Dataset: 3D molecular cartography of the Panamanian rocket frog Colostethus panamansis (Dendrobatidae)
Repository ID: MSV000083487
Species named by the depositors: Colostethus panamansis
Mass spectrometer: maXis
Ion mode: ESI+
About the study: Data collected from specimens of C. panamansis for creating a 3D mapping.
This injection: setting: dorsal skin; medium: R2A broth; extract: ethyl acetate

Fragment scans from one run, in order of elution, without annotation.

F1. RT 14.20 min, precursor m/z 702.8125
peak_mz  abundance
158.9634  21.5
226.9507  100.0
227.9555  3.7
294.9395  4.5
362.9261  20.0
430.9119  5.1

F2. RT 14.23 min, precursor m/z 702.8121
peak_mz  abundance
117.1401  10.0
120.0529  8.2
140.0680  8.6
158.9622  21.4
207.0601  8.3
217.0572  51.7
219.0584  7.9
226.9519  100.0
242.9324  9.0
259.0363  8.1
303.1902  35.0
304.1915  19.4
339.1661  7.6
355.1647  7.7
359.0263  8.9
362.9269  23.1
403.2691  27.8
448.3254  12.8
563.4845  12.8
565.2913  10.5
599.3969  7.5
700.7753  9.1

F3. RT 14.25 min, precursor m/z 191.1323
peak_mz  abundance
109.0817  21.3
118.0736  22.3
120.0788  28.8
120.9658  15.7
121.0651  15.8
123.0806  15.5
126.0900  100.0
129.1011  37.0
132.0674  15.8
136.0392  21.8
141.0764  25.2
146.0861  33.2
149.0617  52.0
149.0957  19.8
150.0892  33.7
164.0740  60.5
166.0885  23.2
167.0948  15.7
169.1178  25.9
178.0828  44.1
178.1273  16.2
180.0956  28.3

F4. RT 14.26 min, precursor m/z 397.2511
peak_mz  abundance
112.0737  5.6
126.0919  9.1
132.0387  5.3
164.1093  7.5
165.0201  6.0
166.0823  5.8
174.0808  5.6
178.1205  4.8
194.0803  9.1
222.1096  7.1
234.1113  20.9
237.1344  11.9
279.2067  5.6
280.1708  4.8
291.1693  68.1
292.1707  9.9
293.2016  5.4
296.1981  10.6
336.2272  100.0
337.2334  31.7
338.2102  5.8
382.2570  4.8

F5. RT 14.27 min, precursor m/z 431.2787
peak_mz  abundance
95.0854  5.0
106.0490  13.2
116.0358  27.2
121.0975  8.8
137.1302  7.1
145.0600  100.0
146.0635  5.6
163.0708  12.9
182.1243  6.0
233.2229  10.3
251.2360  27.7
252.2390  5.0
280.2606  35.4
281.2686  11.9
298.2712  8.4
326.2714  7.7
387.1890  7.5
388.1725  5.3
395.2932  16.9
396.2896  9.9
413.2937  8.9
414.3084  6.1

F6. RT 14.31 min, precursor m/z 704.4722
peak_mz  abundance
95.0853  3.3
97.1032  2.0
103.1248  2.9
109.1026  3.3
135.1168  4.6
217.0499  2.9
239.2314  4.7
294.2951  2.0
303.1895  6.1
313.2699  2.9
325.2708  3.8
443.2358  2.2
454.3005  2.1
563.5012  100.0
564.5076  38.5
565.5054  10.7
702.4431  3.1
702.5145  2.7

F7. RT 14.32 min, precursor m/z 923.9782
peak_mz  abundance
103.1235  100.0
104.1255  10.0
111.0439  9.8
119.1159  10.7
199.0950  38.2
213.1132  45.7
217.1081  21.8
231.1178  14.8
288.1497  9.5
301.1624  66.4
302.1717  8.8
315.1825  19.0
316.1810  10.6
517.3874  14.5
535.4002  16.8
553.4303  16.1
563.4340  8.4
571.4131  19.2
572.4241  10.1
581.4361  8.5
733.4794  9.1
921.9912  21.0

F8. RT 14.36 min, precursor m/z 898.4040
peak_mz  abundance
111.0435  94.8
129.0553  16.6
199.0944  100.0
213.1113  92.8
214.1156  19.1
217.1078  48.5
231.1233  33.3
301.1628  78.1
302.1670  19.0
315.1764  41.3
660.8501  22.7
748.3907  36.2
771.4271  15.2
789.3899  33.3
790.3933  15.3
790.4288  16.2
791.3911  29.4
792.3906  16.3
793.3724  14.2
847.9511  18.6
894.9342  20.3
895.4278  20.8

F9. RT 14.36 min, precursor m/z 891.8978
peak_mz  abundance
111.0447  56.5
129.0568  32.0
199.0980  55.5
200.0974  16.8
203.0937  15.0
213.1099  92.9
217.1043  71.6
231.1200  18.7
287.1458  34.3
301.1618  100.0
315.1803  15.5
591.7987  12.2
660.3545  11.7
734.3788  11.8
734.8882  15.0
741.3819  24.7
741.8890  19.2
748.3809  12.0
789.4012  32.3
790.3858  17.6
840.4303  20.6
840.9362  11.9

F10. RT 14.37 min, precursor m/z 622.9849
peak_mz  abundance
290.9236  5.3
291.9395  6.4
309.9488  6.4
331.9527  9.8
353.9519  7.2
365.3144  5.3
371.9711  5.1
373.9610  5.4
393.9693  17.6
413.9792  13.8
415.9699  13.5
455.9869  13.3
457.9779  7.4
475.9944  21.3
477.9872  43.1
478.9821  5.5
495.9960  5.3
540.0052  100.0
541.0103  5.3
558.0181  17.7
559.0240  6.5
602.0286  4.7

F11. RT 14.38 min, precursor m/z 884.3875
peak_mz  abundance
111.0437  100.0
129.0518  43.8
199.0947  64.7
213.1084  75.2
217.1052  68.5
218.1095  25.6
231.1201  22.7
273.1350  27.5
287.1504  37.8
301.1671  69.3
361.1458  26.7
609.3612  21.1
653.3437  33.5
727.3656  41.8
734.3785  54.5
734.8752  69.5
735.3850  27.8
741.8880  27.5
771.4232  41.3
776.4067  25.8
789.3972  48.3
789.8763  24.0

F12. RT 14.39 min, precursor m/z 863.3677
peak_mz  abundance
111.0438  100.0
129.0525  30.4
181.0858  31.3
185.0801  28.8
199.0941  87.0
203.0877  36.0
213.1143  35.9
217.1045  86.2
231.1308  35.9
273.1302  33.9
301.1736  31.3
503.1993  24.3
634.8068  24.8
639.3244  28.4
639.8339  28.1
713.8556  28.3
720.3569  47.1
727.3714  43.8
755.3773  30.2
789.3988  27.9
819.3950  33.0
860.9475  26.3

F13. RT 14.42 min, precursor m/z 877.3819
peak_mz  abundance
111.0152  25.9
111.0423  75.8
129.0528  43.8
185.0775  48.9
199.0963  75.3
213.1111  69.0
217.1045  62.2
273.1351  32.2
287.1485  100.0
301.1633  53.4
389.1004  29.1
495.2924  27.3
619.3094  27.5
693.2983  26.3
722.9794  27.3
727.3684  30.3
727.8684  30.5
728.3588  29.8
790.2861  41.5
826.4282  29.4
840.3441  28.7
872.9348  30.1

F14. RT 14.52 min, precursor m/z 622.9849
peak_mz  abundance
269.9375  4.2
274.9306  3.9
287.9466  4.7
289.9393  6.2
290.9289  4.5
291.9403  5.9
292.9213  4.8
331.9521  14.1
333.9464  5.0
351.9615  11.3
353.9515  4.2
393.9681  24.1
413.9783  16.1
415.9727  14.4
455.9877  16.7
457.9807  6.9
475.9938  21.6
477.9885  43.1
478.9891  4.4
540.0040  100.0
541.0071  17.4
558.0159  28.2

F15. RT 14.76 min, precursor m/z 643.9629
peak_mz  abundance
95.0845  38.6
111.1141  32.7
114.0507  27.2
131.0844  100.0
140.0679  35.5
204.8922  27.5
289.0015  30.9
290.9791  35.2
326.6536  26.2
335.0836  23.2
356.0512  24.1
367.2900  59.9
381.3096  79.0
396.0347  31.5
455.7057  29.0
466.7997  25.0
474.8018  33.0
496.2042  27.8
577.5542  32.4
602.0090  37.3
609.2089  27.8
640.9959  25.6

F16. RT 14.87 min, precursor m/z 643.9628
peak_mz  abundance
114.0552  43.7
131.0800  44.1
133.9677  35.6
168.0714  33.5
175.0611  38.6
212.9505  35.6
231.8822  44.5
367.2902  100.0
372.9874  37.3
382.3176  39.8
385.3185  37.3
388.2762  41.1
473.3595  33.5
489.7680  36.9
525.7744  35.2
528.8250  38.1
558.0203  34.8
568.7877  36.9
588.8745  35.6
602.0280  85.1
622.8658  33.9
643.9572  65.3

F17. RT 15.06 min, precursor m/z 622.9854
peak_mz  abundance
125.9916  4.5
287.9468  6.6
289.9432  6.0
331.9538  12.9
351.9596  9.8
353.9556  4.7
373.9608  4.7
393.9689  22.3
395.9637  4.1
413.9743  16.2
415.9687  11.7
455.9851  20.9
457.9828  8.1
475.9939  20.9
477.9882  31.9
478.9897  4.4
540.0057  100.0
541.0111  10.5
558.0167  30.9
559.0161  3.9

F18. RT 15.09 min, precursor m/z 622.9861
peak_mz  abundance
267.9374  4.3
269.9367  4.8
287.9456  4.8
289.9425  6.8
291.9386  5.2
329.9598  4.6
331.9521  10.1
351.9586  9.7
353.9530  5.1
373.9620  5.2
391.9726  4.3
393.9702  18.7
413.9734  12.8
415.9719  14.5
455.9878  17.8
457.9814  6.5
475.9924  22.8
477.9880  40.7
478.9883  4.6
540.0043  100.0
541.0126  11.1
558.0160  30.8

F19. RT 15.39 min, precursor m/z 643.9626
peak_mz  abundance
171.0910  44.2
231.9153  43.7
289.0023  48.3
334.9948  55.8
367.3089  39.1
371.7827  64.4
373.9132  47.1
376.8871  45.4
397.9297  55.2
406.9681  38.5
448.9294  41.9
475.7260  40.2
502.2307  38.5
534.2614  46.5
543.7279  38.5
562.0197  37.9
582.0103  100.0
602.0224  58.6
622.0167  98.8

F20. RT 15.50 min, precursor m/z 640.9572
peak_mz  abundance
371.9623  19.3
375.7615  19.9
398.9114  20.5
402.8949  19.3
448.6883  22.5
449.8581  22.2
452.2793  22.8
455.9927  22.2
465.3076  20.5
494.7903  24.5
500.2748  25.9
501.6812  24.5
514.8458  19.6
523.9201  23.1
540.7702  20.2
546.6961  21.3
547.6273  19.6
558.8412  22.8
584.8889  22.2
595.7126  23.6
602.0196  100.0
638.9330  21.9

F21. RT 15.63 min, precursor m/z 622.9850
peak_mz  abundance
125.9902  4.8
269.9387  5.0
287.9470  6.0
289.9446  6.5
291.9355  4.1
331.9533  17.5
351.9592  9.1
353.9539  5.5
393.9705  21.5
395.9669  5.5
413.9786  13.3
415.9717  12.4
455.9874  23.0
457.9854  6.3
475.9925  22.8
477.9890  43.3
478.9858  5.4
540.0061  100.0
541.0063  10.9
558.0168  33.7

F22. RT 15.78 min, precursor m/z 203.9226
peak_mz  abundance
119.0820  17.6
130.9260  25.4
140.0061  24.9
149.9033  38.5
160.9181  21.2
165.8972  17.1
167.9154  100.0
177.9165  23.7
178.2042  18.8
178.9093  22.9
183.0456  23.2
183.9015  19.7
184.9547  22.2
185.9259  77.8
186.9371  28.8
201.9326  17.3

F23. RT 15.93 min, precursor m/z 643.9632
peak_mz  abundance
147.0010  28.5
168.9838  33.4
203.1769  23.0
259.9673  30.7
291.1010  22.4
301.8583  24.2
347.1876  22.1
358.7379  24.5
383.7609  24.9
403.7733  22.4
461.8153  22.7
476.0033  23.3
512.9304  29.2
530.7266  22.4
545.6655  24.2
551.7378  22.7
568.6750  26.7
574.2919  28.5
575.7333  23.3
584.7111  29.8
602.0232  100.0
603.0276  28.2

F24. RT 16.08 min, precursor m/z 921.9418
peak_mz  abundance
197.1097  40.8
204.0836  34.3
328.2177  38.0
496.9759  32.4
566.2949  47.9
582.5526  39.0
622.0329  100.0
644.0092  33.3
664.7471  39.0
686.5967  31.9
711.0292  35.2
713.9410  34.3
738.8923  62.4
777.3098  33.3
803.7724  40.8
815.5556  31.4

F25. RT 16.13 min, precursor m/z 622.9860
peak_mz  abundance
269.9360  5.4
287.9478  5.3
289.9428  9.1
290.9237  4.7
331.9523  14.1
333.9496  6.3
351.9609  9.8
352.9445  4.3
353.9568  5.5
393.9722  21.1
395.9656  5.7
413.9773  15.8
415.9719  14.1
455.9879  20.1
457.9808  6.3
475.9933  22.1
477.9897  41.4
478.9887  4.6
540.0063  100.0
541.0078  10.8
558.0162  37.6
559.0215  4.4

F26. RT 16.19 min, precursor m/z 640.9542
peak_mz  abundance
105.9803  19.7
137.0056  20.6
412.0697  23.9
455.9989  24.2
478.8540  17.2
504.6953  19.7
557.7427  15.2
579.7519  21.5
582.0256  21.5
602.0238  100.0
603.0267  35.8
614.8599  18.1
637.9849  20.1

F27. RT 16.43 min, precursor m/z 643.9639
peak_mz  abundance
148.0354  31.0
338.7916  27.4
443.6838  23.8
455.9927  36.3
461.8581  24.6
481.7229  26.7
492.9460  24.9
502.6726  34.5
505.2715  30.3
517.7135  27.4
526.7877  26.0
562.9136  28.5
602.0226  100.0

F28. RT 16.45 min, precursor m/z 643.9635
peak_mz  abundance
341.8012  30.7
361.9150  36.7
406.8219  36.7
415.7990  35.3
436.8090  42.8
453.9811  31.6
474.0877  32.1
498.7304  38.1
503.8994  32.6
522.0075  34.9
572.7885  39.5
597.9085  34.4
598.9828  44.6
602.0229  100.0
602.1541  31.6
640.9990  32.6

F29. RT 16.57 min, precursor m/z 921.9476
peak_mz  abundance
487.8269  41.1
551.3244  35.8
618.7900  29.7
622.0330  100.0
657.8139  29.7
663.6800  37.6
690.5652  39.4
751.9547  30.5
768.7151  32.3
774.5325  29.7
791.0203  47.4
794.2939  32.3
876.6075  36.3

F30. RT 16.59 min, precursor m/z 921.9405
peak_mz  abundance
299.9441  34.8
304.8516  28.8
622.0273  100.0
677.9756  25.4
723.7516  28.1
736.1964  23.7
748.9434  34.1
761.6415  27.8
786.7364  26.1
790.0112  65.2
818.6224  31.5
850.7200  26.8
886.5880  26.1

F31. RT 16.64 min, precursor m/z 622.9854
peak_mz  abundance
269.9370  4.7
287.9451  4.1
289.9427  7.0
290.9261  4.4
291.9370  4.6
331.9533  12.4
333.9474  4.1
351.9615  7.2
353.9567  4.3
373.9642  4.8
393.9697  21.4
395.9662  4.5
413.9741  14.8
415.9721  12.4
455.9865  21.3
457.9842  7.2
475.9945  21.9
477.9878  36.0
478.9856  4.7
540.0062  100.0
541.0090  13.8
558.0176  35.5

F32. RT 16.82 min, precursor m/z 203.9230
peak_mz  abundance
99.0794  35.5
100.9317  33.6
102.0909  27.5
130.9209  19.8
148.9005  22.3
148.9399  27.8
149.9069  91.7
167.9182  100.0
168.9176  63.9
168.9398  48.5
174.9848  20.9
177.9177  23.1
183.9152  23.7
184.9510  39.6
185.9250  75.2
186.0450  21.2
186.9260  29.5
191.0003  19.0
201.9276  22.6

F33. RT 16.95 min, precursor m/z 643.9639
peak_mz  abundance
248.0395  33.9
324.7938  29.9
358.8951  39.4
386.9465  44.3
396.4302  43.4
455.9767  31.7
462.7818  43.4
466.9473  33.5
477.7928  30.8
504.6895  31.2
602.0278  100.0

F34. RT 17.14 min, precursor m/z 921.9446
peak_mz  abundance
268.9359  41.9
315.8856  38.2
319.9644  41.4
452.9661  38.2
622.0204  100.0
643.9867  37.1
702.8227  38.2
716.6871  42.5
789.9939  39.2
809.5477  41.9
828.7126  39.8

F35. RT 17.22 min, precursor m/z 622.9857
peak_mz  abundance
287.9486  3.9
289.9433  6.2
290.9259  5.3
331.9541  11.0
351.9591  7.9
353.9560  5.3
373.9654  4.8
393.9698  19.1
395.9640  4.7
413.9784  12.1
415.9714  12.1
455.9873  14.9
457.9839  7.3
475.9932  20.6
477.9893  35.4
478.9920  4.5
540.0056  100.0
541.0073  11.6
558.0164  31.2
559.0216  4.5

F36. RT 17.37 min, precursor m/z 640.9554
peak_mz  abundance
280.9795  53.2
316.9392  47.4
330.8340  62.0
331.9530  69.0
496.8600  42.1
532.8828  39.8
602.0147  100.0

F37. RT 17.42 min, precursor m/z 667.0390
peak_mz  abundance
477.9846  8.2
540.0066  10.1
622.0276  100.0
623.0305  12.8
623.0992  2.4

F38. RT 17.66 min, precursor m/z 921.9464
peak_mz  abundance
305.2665  35.7
331.2385  33.7
334.9156  35.2
411.6917  40.7
582.7451  36.7
592.7875  45.2
606.7471  46.2
621.9230  36.7
622.0226  100.0
673.8451  35.2
678.1926  41.7
706.0016  57.3
711.9333  40.7

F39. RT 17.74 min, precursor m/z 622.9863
peak_mz  abundance
269.9361  5.2
287.9464  4.9
289.9428  8.3
329.9580  5.4
331.9538  13.2
333.9486  4.5
351.9608  9.1
353.9518  4.5
373.9661  4.0
393.9708  21.7
413.9756  12.7
415.9730  14.4
455.9889  21.4
457.9813  7.4
475.9929  21.6
477.9890  40.2
478.9847  4.2
540.0063  100.0
541.0069  13.3
558.0159  34.2
559.0204  4.1

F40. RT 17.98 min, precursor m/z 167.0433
peak_mz  abundance
114.8784  3.7
115.0085  4.9
116.9780  4.1
117.0005  4.4
120.0786  5.5
131.0318  3.5
133.0147  13.1
134.0094  14.2
134.9895  3.4
135.0074  3.7
137.0079  7.7
138.9911  3.3
141.0958  6.1
149.0437  11.8
151.0242  100.0
152.0268  23.0
153.0202  7.1
155.0051  3.3
156.9980  9.5

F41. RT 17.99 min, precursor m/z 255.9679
peak_mz  abundance
96.0832  7.5
125.0578  12.2
133.9134  8.5
141.0553  8.3
152.0734  7.4
159.1261  7.2
164.9070  6.8
165.8978  13.3
167.9147  8.4
179.9794  7.2
187.1190  10.5
204.9379  32.3
222.9549  25.7
223.9555  11.6
224.9343  11.2
226.9284  11.6
235.0175  6.6
238.1726  9.1
238.9630  8.8
240.9649  100.0
241.9657  12.9
242.9426  44.8

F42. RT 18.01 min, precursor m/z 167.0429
peak_mz  abundance
103.0551  43.7
104.9854  29.6
106.0694  37.5
109.0485  22.8
149.0438  22.5
150.9738  27.4
151.0250  73.3
152.0242  100.0

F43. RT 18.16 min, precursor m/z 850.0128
peak_mz  abundance
140.0724  5.0
152.0690  6.5
175.9527  7.9
187.0639  6.0
229.0489  100.0
230.0529  14.7
245.0738  6.0
251.0902  6.3
287.9892  6.9
386.0097  6.1
402.1620  6.7
420.8868  6.4
448.1507  5.0
556.9804  5.2
577.2916  5.1
644.0117  44.0
645.0078  8.1
646.0109  5.1
685.2900  5.7
721.7549  5.5
724.0873  5.8
807.9878  17.8

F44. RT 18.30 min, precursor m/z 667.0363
peak_mz  abundance
117.9606  2.1
140.0654  2.1
172.0319  2.1
238.9707  2.2
253.1548  2.2
319.1860  2.0
351.9640  2.3
371.1692  2.5
416.9944  2.1
427.1187  2.2
428.9337  2.4
477.9958  2.4
510.7251  2.2
540.0064  18.5
558.0235  4.7
559.0209  2.2
588.9086  2.1
620.2441  2.2
622.0287  100.0
623.0271  14.5
624.0190  3.4

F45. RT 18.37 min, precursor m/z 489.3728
peak_mz  abundance
133.0294  5.2
133.0881  9.7
172.0314  4.6
173.0038  5.0
180.1289  5.6
190.0446  4.8
250.0266  5.3
278.1466  7.4
289.1380  7.0
303.0787  4.6
310.1319  6.4
317.1807  4.9
341.1640  6.6
359.1893  5.5
426.3409  10.1
444.3524  100.0
444.4309  4.6
445.3509  35.6
446.3479  9.7
447.3380  5.2
467.6557  4.6
487.0355  5.4

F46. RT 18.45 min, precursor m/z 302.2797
peak_mz  abundance
107.0840  73.2
115.9549  47.8
116.0743  63.7
117.0693  45.2
123.0782  70.1
147.0703  52.9
172.0312  54.8
203.1074  42.7
205.0248  54.8
230.8834  45.2
243.1511  45.2
257.9200  48.4
270.9740  43.3
285.0057  100.0

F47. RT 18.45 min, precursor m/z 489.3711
peak_mz  abundance
111.0793  6.6
138.0983  5.1
168.1172  6.6
171.9413  5.5
189.0861  7.3
209.1167  4.4
209.1658  4.8
232.0374  4.5
288.0833  5.5
314.1247  4.6
329.9243  4.5
426.3400  19.9
443.1559  5.4
444.3510  100.0
445.3509  18.6
446.3451  18.1
447.3520  6.6
450.3281  4.9
455.2050  4.5

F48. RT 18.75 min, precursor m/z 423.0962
peak_mz  abundance
95.0832  23.2
97.0661  28.6
109.0632  23.5
144.0731  19.2
167.0753  23.8
183.0666  22.9
205.0851  31.8
222.9850  20.3
226.1311  22.6
228.0994  22.1
238.1080  20.6
240.0516  20.3
285.2211  20.9
290.0049  22.6
295.1594  30.9
333.1273  100.0
376.1625  26.1
377.1213  23.8
379.1812  24.6
382.2515  24.1
407.0432  21.8
421.2383  19.5

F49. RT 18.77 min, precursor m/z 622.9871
peak_mz  abundance
125.9903  4.7
287.9472  5.6
289.9425  7.1
290.9250  4.4
291.9395  6.0
309.9525  4.6
329.9582  6.5
331.9536  12.9
333.9504  6.6
351.9601  9.9
353.9587  5.6
393.9692  24.1
413.9742  16.3
415.9710  12.8
455.9877  18.7
475.9954  18.7
477.9890  35.2
478.9866  5.6
540.0060  100.0
541.0079  9.8
558.0149  28.0
559.0221  5.5

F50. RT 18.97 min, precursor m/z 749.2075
peak_mz  abundance
97.0649  19.2
107.0550  20.4
167.0737  22.4
184.0842  24.6
231.1375  19.2
237.1172  21.9
272.0778  20.7
274.0851  26.1
292.1969  24.4
297.1103  19.7
303.0232  23.6
337.9820  25.4
397.2133  19.5
614.2670  25.9
619.2599  19.2
622.0211  22.2
658.2593  25.4
659.2687  100.0
660.2588  22.7
660.3007  20.4
703.2391  19.5
729.3809  20.2

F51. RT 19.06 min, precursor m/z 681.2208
peak_mz  abundance
95.0824  12.3
153.0650  11.0
173.0792  11.6
207.1734  11.5
215.1428  16.4
249.1461  12.9
251.1256  10.8
267.0633  11.2
311.1494  15.8
321.1890  11.5
411.0516  11.6
421.2480  17.4
489.3236  13.5
545.2726  31.2
589.2606  26.0
591.2742  100.0
592.2823  18.3
593.2761  10.6
608.3946  11.9
635.2702  56.5
661.5256  13.0
663.5210  11.8

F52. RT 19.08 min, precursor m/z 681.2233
peak_mz  abundance
95.0903  17.6
103.1228  19.4
123.0366  18.2
131.0284  18.0
137.0562  40.2
174.0834  24.7
206.9914  20.1
223.0989  24.5
381.3052  18.5
403.9598  18.5
404.2717  18.5
415.2063  19.9
421.2993  26.6
491.1196  19.7
495.2812  23.8
545.2702  53.3
591.1764  25.3
591.2750  100.0
592.2730  41.4
635.2663  63.6
661.5116  26.9
679.5278  31.1

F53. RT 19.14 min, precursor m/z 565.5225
peak_mz  abundance
118.0817  6.6
133.0605  12.2
134.1033  7.0
137.0553  8.1
175.0376  7.2
237.1856  6.5
249.1812  6.8
281.2932  26.5
282.2764  100.0
283.2771  23.5
284.1163  8.7
285.1328  7.5
299.3040  10.6
300.3105  13.4
310.3105  76.1
311.3159  36.4
327.3380  11.6
334.2048  8.2
443.2411  9.6
477.2068  12.9
529.2930  9.2
563.5961  6.8

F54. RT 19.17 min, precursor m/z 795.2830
peak_mz  abundance
95.0090  21.9
115.0796  29.4
177.1160  19.8
181.0869  21.6
198.0831  24.8
210.9563  19.8
220.1358  26.4
276.1327  21.0
333.1404  21.6
333.1992  19.8
337.1579  23.2
343.1240  21.2
467.2557  24.1
476.9875  20.7
483.5099  20.5
547.3099  19.6
560.1883  22.3
659.3293  31.7
705.3400  100.0
749.3494  83.6
750.3625  34.6
792.5610  31.2

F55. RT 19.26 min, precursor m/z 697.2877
peak_mz  abundance
107.0723  65.7
123.0431  73.7
123.0793  77.4
125.0969  70.8
139.1123  72.3
171.0682  73.0
209.1108  72.3
219.1398  62.0
237.1186  65.0
243.9158  73.7
259.1171  60.6
263.1172  66.4
267.1227  100.0
285.1313  75.2
333.2126  82.5
335.1633  61.3
335.2157  62.0
353.1773  60.6
393.2615  62.7
411.1857  68.6
423.3388  60.6
695.1435  65.0

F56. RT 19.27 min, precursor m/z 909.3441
peak_mz  abundance
141.0847  44.9
207.1361  80.6
213.1138  100.0
259.1542  51.9
269.1264  49.2
287.1501  57.3
311.1574  74.1
317.2338  47.0
323.2693  53.0
401.2126  67.6
402.2241  60.5
431.1922  50.3
573.3488  56.8
573.5330  45.4
585.3665  49.7
604.5330  58.4
651.2944  47.0
771.3906  61.6
819.4001  66.5
820.4051  75.2
864.4155  46.5
880.9352  50.3

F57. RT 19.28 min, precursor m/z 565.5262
peak_mz  abundance
122.0343  4.4
193.0851  3.7
220.0966  3.6
221.1224  4.6
222.1074  4.1
251.1133  3.7
265.1422  3.7
281.2931  9.1
282.2766  84.4
283.2813  11.7
296.3009  4.6
299.3026  19.1
300.3101  4.2
309.3223  10.0
310.3093  100.0
311.3146  19.2
323.1721  4.0
327.3355  15.1
331.1922  3.8
423.1936  4.1
477.2075  3.7
563.3243  3.7

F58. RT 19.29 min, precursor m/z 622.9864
peak_mz  abundance
125.9918  4.6
290.9254  4.1
291.9348  4.9
292.9220  4.8
309.9513  6.2
329.9568  5.0
331.9532  18.6
351.9656  9.5
353.9591  5.8
393.9723  23.6
395.9651  6.2
413.9768  17.2
415.9749  19.2
455.9882  22.6
457.9827  6.9
475.9919  22.1
477.9900  43.9
478.9970  7.9
494.0086  4.3
540.0063  100.0
541.0065  16.6
558.0197  31.6

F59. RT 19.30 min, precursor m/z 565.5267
peak_mz  abundance
132.9873  4.3
149.1313  4.9
183.1019  3.9
235.1695  4.9
247.0421  3.8
281.2869  9.7
282.2797  74.9
283.2803  26.5
289.0560  4.3
294.3176  4.1
295.0728  4.2
299.3091  18.4
309.3264  20.7
310.3090  100.0
311.3167  11.4
322.3096  4.0
327.3333  20.1
328.3417  4.9
477.2080  4.3
520.2515  5.2
546.5079  4.2
562.4495  4.2

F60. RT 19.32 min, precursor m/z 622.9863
peak_mz  abundance
269.9363  8.7
274.9311  4.9
289.9419  4.7
329.9551  8.2
331.9524  12.1
333.9543  7.0
349.9615  6.1
351.9635  10.3
353.9576  8.5
373.9629  7.0
393.9700  25.4
413.9787  14.8
415.9744  10.2
455.9897  16.8
457.9810  12.5
475.9958  21.2
477.9913  41.9
478.9838  5.2
540.0056  100.0
541.0074  6.4
558.0139  41.6
559.0153  4.5
